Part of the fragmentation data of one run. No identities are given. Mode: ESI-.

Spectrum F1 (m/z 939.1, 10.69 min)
939.1 100, 411.7 54, 238.8 41, 126.9 30, 330.7 28, 409.7 22, 328.7 19, 240.8 17
488.9 16, 529.5 16, 134.9 15, 412.7 15

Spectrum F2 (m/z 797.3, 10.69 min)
126.9 100, 797.3 82, 726.3 46, 472.0 38

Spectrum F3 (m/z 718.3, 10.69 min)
312.3 100, 313.3 45, 282.3 19, 126.9 16

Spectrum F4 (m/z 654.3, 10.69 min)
113.0 100, 312.3 10, 119.0 6, 112.9 5, 195.0 5, 324.2 5

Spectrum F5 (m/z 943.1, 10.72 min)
943.1 100, 941.1 49, 413.7 20, 411.7 15, 240.8 9, 415.7 9, 414.7 6, 238.8 4
126.9 3, 330.7 3, 238.8 2, 252.8 2, 283.3 2, 861.2 2

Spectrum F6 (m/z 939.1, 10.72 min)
939.1 100, 126.9 64, 411.7 35, 409.7 29

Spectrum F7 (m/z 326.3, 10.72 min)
325.2 100

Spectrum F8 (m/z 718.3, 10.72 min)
312.3 100, 313.3 36, 126.9 18, 284.3 9, 314.3 8, 394.1 8

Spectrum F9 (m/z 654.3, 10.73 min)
113.0 100, 163.0 61, 119.0 39, 312.3 17, 164.0 10, 163.0 9, 255.2 9

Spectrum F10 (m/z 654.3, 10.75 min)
163.0 100, 312.3 45, 119.0 38, 113.0 14, 313.3 11, 352.3 4, 534.3 4, 133.7 3

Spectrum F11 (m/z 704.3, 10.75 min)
642.6 100, 643.6 49, 641.6 11, 303.2 10, 644.6 10, 283.2 10, 312.3 10, 641.6 8
702.5 7, 254.3 7, 643.5 7

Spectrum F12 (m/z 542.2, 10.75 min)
124.9 100

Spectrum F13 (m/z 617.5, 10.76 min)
531.4 100, 363.2 94, 601.5 83, 532.4 64, 617.5 33, 602.5 32, 364.2 30, 365.2 20
617.5 10, 602.4 9

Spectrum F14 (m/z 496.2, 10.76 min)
363.2 100, 433.3 41, 364.2 26, 434.3 19, 365.2 13, 435.3 9

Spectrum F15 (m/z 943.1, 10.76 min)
943.1 100, 941.1 51, 413.7 16, 411.7 15, 415.7 10, 126.9 6, 283.3 6, 693.4 6
242.8 5, 240.8 5, 240.8 5, 943.2 5

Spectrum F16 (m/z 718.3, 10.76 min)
312.3 100, 313.3 23, 126.9 7, 250.8 6

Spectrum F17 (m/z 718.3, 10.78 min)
312.3 100, 313.3 29, 718.6 9, 716.6 6

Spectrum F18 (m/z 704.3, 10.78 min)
642.6 100, 643.6 50, 641.6 22, 644.6 11, 312.3 8, 312.3 8, 255.2 6

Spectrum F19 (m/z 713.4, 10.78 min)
713.4 100, 417.1 14, 669.6 10, 667.6 9, 649.4 8, 283.3 8

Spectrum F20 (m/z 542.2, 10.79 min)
126.9 100

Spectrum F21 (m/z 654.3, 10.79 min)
163.0 100, 312.3 38, 119.0 38, 313.3 15, 534.3 10, 191.9 5, 352.3 4

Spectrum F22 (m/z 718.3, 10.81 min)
312.3 100, 313.3 20, 578.3 5, 328.3 3

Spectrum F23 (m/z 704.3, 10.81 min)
642.6 100, 643.6 76, 312.3 24, 644.6 22, 641.6 21, 303.2 16

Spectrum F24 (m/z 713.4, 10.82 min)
713.4 100, 363.1 10, 666.6 6, 652.6 5, 669.6 5, 255.2 5

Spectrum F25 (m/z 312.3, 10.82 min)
126.9 100, 312.3 72, 274.9 70, 221.1 67

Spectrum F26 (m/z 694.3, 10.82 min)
126.9 100, 247.2 90, 139.9 78, 233.1 78, 255.2 78

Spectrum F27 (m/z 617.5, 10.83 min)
531.4 100, 601.5 94, 363.2 89, 602.5 66, 617.5 56, 364.2 56, 532.4 46, 533.4 19
359.4 13, 113.0 11

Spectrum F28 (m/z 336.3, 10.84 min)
336.3 100

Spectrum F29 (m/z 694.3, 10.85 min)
126.9 100, 336.3 75, 694.4 69, 142.1 66, 174.8 66, 216.8 64

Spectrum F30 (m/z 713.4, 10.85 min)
713.4 100, 649.4 14, 126.9 12, 667.6 10, 381.4 9, 654.6 8, 682.4 8

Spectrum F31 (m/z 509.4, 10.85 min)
509.3 100, 363.2 44

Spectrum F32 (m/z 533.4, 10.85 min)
473.4 100, 474.4 38, 533.4 11, 475.4 8, 533.4 5

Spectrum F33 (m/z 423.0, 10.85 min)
365.3 100, 423.4 55, 423.4 30

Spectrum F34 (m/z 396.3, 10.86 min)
336.3 100

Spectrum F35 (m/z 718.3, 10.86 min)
312.3 100, 313.3 19

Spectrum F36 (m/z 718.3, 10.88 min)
312.3 100, 313.3 18

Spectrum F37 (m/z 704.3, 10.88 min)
642.6 100, 312.3 73, 643.6 73, 644.6 41, 365.3 31, 641.6 24, 313.3 21, 256.3 16
366.3 15, 126.9 14, 255.2 13, 702.5 12, 644.9 10, 303.2 9

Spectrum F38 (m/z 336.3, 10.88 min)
336.3 100, 318.3 2, 336.3 2

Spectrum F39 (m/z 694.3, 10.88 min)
693.4 100

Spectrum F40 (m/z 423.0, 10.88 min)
365.3 100, 421.3 36, 423.4 24

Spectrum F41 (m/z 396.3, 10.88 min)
336.3 100

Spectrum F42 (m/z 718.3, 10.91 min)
312.3 100, 313.3 21

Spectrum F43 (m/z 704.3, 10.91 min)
642.6 100, 312.3 98, 643.6 70, 313.3 25, 365.2 14, 578.3 14, 644.6 13, 335.8 12
409.0 12, 641.6 11, 372.2 11, 300.3 8, 645.6 8, 704.5 8, 100.7 7, 643.6 7
367.4 7, 314.3 7, 642.7 7

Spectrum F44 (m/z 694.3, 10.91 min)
694.4 100, 126.9 90

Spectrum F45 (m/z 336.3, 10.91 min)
336.3 100, 132.2 4

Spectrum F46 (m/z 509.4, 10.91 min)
363.2 100, 433.3 98, 509.3 98

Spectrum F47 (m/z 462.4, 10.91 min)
112.0 100, 462.4 94, 184.1 80, 166.1 71, 124.0 19, 113.0 15, 460.3 8, 104.0 8

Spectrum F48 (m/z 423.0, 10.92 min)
365.3 100, 423.4 68, 365.2 34

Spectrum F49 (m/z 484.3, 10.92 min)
255.0 100

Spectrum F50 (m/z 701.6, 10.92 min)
641.6 100, 642.6 45, 312.3 23, 643.6 13, 701.5 5

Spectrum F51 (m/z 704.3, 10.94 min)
642.6 100, 312.3 40, 643.6 28, 641.6 26, 313.3 25, 644.6 20, 144.1 11, 656.6 10
113.0 8, 533.3 8, 314.3 7, 409.0 7, 661.6 7, 645.6 7, 662.6 6, 323.2 6
314.3 6, 329.3 6, 495.4 5, 644.1 5

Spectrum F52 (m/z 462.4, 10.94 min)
112.0 100, 462.4 87, 184.1 80, 166.1 70, 124.0 23, 113.0 9, 166.1 5, 138.1 5
167.1 5, 113.3 5, 140.1 4, 126.9 4

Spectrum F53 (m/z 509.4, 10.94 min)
509.2 100, 434.3 44

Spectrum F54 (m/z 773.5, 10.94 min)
281.2 100, 227.2 90, 253.2 77, 255.2 50, 773.5 28, 235.1 28, 727.5 27, 489.3 26
282.3 25, 491.3 25, 463.3 22, 517.3 18, 256.2 18, 126.9 15, 728.5 14, 253.1 14
115.0 12, 115.1 12, 445.3 10, 405.3 9, 254.2 9, 323.3 9

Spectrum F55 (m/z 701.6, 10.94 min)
641.6 100, 642.6 50, 312.3 14, 643.6 9, 654.6 5, 305.0 5, 126.9 3

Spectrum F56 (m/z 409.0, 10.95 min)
389.3 100, 390.3 55

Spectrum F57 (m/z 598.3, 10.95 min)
533.4 100, 534.4 45, 535.4 21, 126.9 6, 173.0 6, 536.4 6, 162.1 5

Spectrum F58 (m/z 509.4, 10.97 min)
363.2 100, 509.3 91

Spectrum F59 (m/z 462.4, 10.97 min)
112.0 100, 462.4 69, 166.1 59, 184.1 53, 124.0 8, 167.1 7, 184.0 5

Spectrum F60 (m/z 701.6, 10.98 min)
641.6 100, 642.6 38, 643.6 13, 312.3 13, 654.6 5, 226.8 4

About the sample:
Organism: Asparagopsis taxiformis
Instrument: Bruker timsTOF
Study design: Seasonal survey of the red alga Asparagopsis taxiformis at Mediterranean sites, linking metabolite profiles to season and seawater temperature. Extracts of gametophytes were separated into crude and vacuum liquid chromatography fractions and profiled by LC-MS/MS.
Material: gametophyte thalli
Sampling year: 2023
Time: Winter
Data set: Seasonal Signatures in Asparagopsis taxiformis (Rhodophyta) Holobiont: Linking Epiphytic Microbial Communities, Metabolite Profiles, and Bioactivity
